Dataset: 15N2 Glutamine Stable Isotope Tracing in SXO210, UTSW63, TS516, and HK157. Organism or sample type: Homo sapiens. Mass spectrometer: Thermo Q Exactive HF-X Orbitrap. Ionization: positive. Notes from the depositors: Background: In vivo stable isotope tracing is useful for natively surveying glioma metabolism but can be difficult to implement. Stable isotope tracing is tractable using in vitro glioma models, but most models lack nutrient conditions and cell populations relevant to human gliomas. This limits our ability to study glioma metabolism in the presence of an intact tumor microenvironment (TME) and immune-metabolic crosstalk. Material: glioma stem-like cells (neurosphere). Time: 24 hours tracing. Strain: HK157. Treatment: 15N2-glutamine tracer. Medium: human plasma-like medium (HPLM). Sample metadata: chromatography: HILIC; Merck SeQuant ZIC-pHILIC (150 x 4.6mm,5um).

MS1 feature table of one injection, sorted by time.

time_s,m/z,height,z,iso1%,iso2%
527,492.239,1.1e5,-,-,-
527,242.000,6.6e4,-,-,-
527,329.007,6.4e4,-,-,-
527,289.078,5.0e4,-,-,-
527,239.063,4.6e4,-,-,-
527,228.231,4.4e4,-,-,-
529,176.091,1.7e5,-,-,-
529,204.134,1.4e5,-,-,-
529,301.078,1.0e5,-,-,-
529,257.974,7.7e4,-,-,-
529,519.100,7.1e4,-,-,-
529,438.705,6.7e4,-,-,-
529,392.966,6.6e4,-,-,-
529,344.981,6.1e4,-,-,-
529,514.084,5.2e4,-,-,-
529,172.152,4.9e4,-,-,-
529,145.097,4.2e4,-,-,-
529,109.076,4.1e4,-,-,-
530,220.018,4.4e5,-,-,-
530,235.992,3.4e5,-,-,-
530,263.027,2.0e5,-,-,-
530,248.034,2.0e5,-,-,-
530,251.967,1.3e5,-,-,-
530,285.105,1.2e5,-,-,-
530,251.096,1.1e5,-,-,-
530,184.063,7.3e4,-,-,-
530,269.099,6.5e4,-,-,-
530,574.023,4.3e4,-,-,-
531,194.102,2.5e5,-,-,-
531,152.022,1.9e5,-,-,-
531,246.059,1.7e5,-,-,-
531,268.101,1.6e5,-,-,-
531,106.066,1.4e5,-,-,-
531,539.121,1.4e5,-,-,-
531,106.088,1.3e5,-,-,-
531,375.042,1.3e5,-,-,-
531,761.107,1.2e5,-,-,-
531,312.001,1.1e5,-,-,-
531,293.990,9.8e4,-,-,-
531,212.034,9.7e4,-,-,-
531,236.072,8.3e4,-,-,-
531,232.140,8.0e4,-,-,-
531,264.120,7.6e4,-,-,-
531,177.086,7.5e4,-,-,-
531,226.179,6.9e4,-,-,-
531,106.080,6.7e4,-,-,-
531,218.149,6.7e4,-,-,-
531,409.072,6.7e4,-,-,-
531,561.103,6.5e4,-,-,-
531,102.127,6.4e4,-,-,-
531,83.061,5.7e4,-,-,-
531,125.107,5.2e4,-,-,-
531,72.081,4.2e4,-,-,-
531,106.079,2.9e4,-,-,-
532,528.090,4.1e5,-,-,-
532,335.072,3.3e5,-,-,-
532,353.061,2.6e5,-,-,-
532,134.044,2.3e5,-,-,-
532,276.154,2.2e5,-,-,-
532,566.045,1.9e5,-,-,-
532,194.032,1.8e5,-,-,-
532,158.044,1.8e5,-,-,-
532,199.107,1.7e5,-,-,-
532,235.079,1.5e5,-,-,-
532,304.160,1.4e5,-,-,-
532,122.995,1.3e5,-,-,-
532,325.042,1.3e5,-,-,-
532,403.130,1.3e5,-,-,-
532,262.139,1.0e5,-,-,-
532,760.582,8.5e4,-,-,-
532,357.055,8.2e4,-,-,-
532,181.096,7.9e4,-,-,-
532,223.091,7.6e4,-,-,-
532,204.097,6.1e4,-,-,-
532,427.049,6.1e4,-,-,-
532,269.943,5.8e4,-,-,-
532,237.115,5.7e4,-,-,-
532,228.195,5.2e4,-,-,-
532,107.084,4.8e4,-,-,-
532,431.054,4.3e4,-,-,-
532,345.086,3.8e4,-,-,-
533,290.019,3.6e5,-,-,-
533,195.016,2.7e5,-,-,-
533,550.071,2.1e5,-,-,-
533,656.094,1.9e5,-,-,-
533,461.033,1.9e5,-,-,-
533,467.041,1.8e5,-,-,-
533,739.125,1.4e5,-,-,-
533,468.120,1.2e5,-,-,-
533,317.962,1.1e5,-,-,-
533,750.156,9.9e4,-,-,-
533,224.072,9.7e4,-,-,-
533,123.979,8.3e4,-,-,-
533,262.102,7.8e4,-,-,-
533,128.070,6.2e4,-,-,-
533,227.124,6.0e4,-,-,-
533,487.015,5.9e4,-,-,-
533,222.083,5.5e4,-,-,-
533,113.053,4.6e4,-,-,-
533,77.632,3.6e4,-,-,-
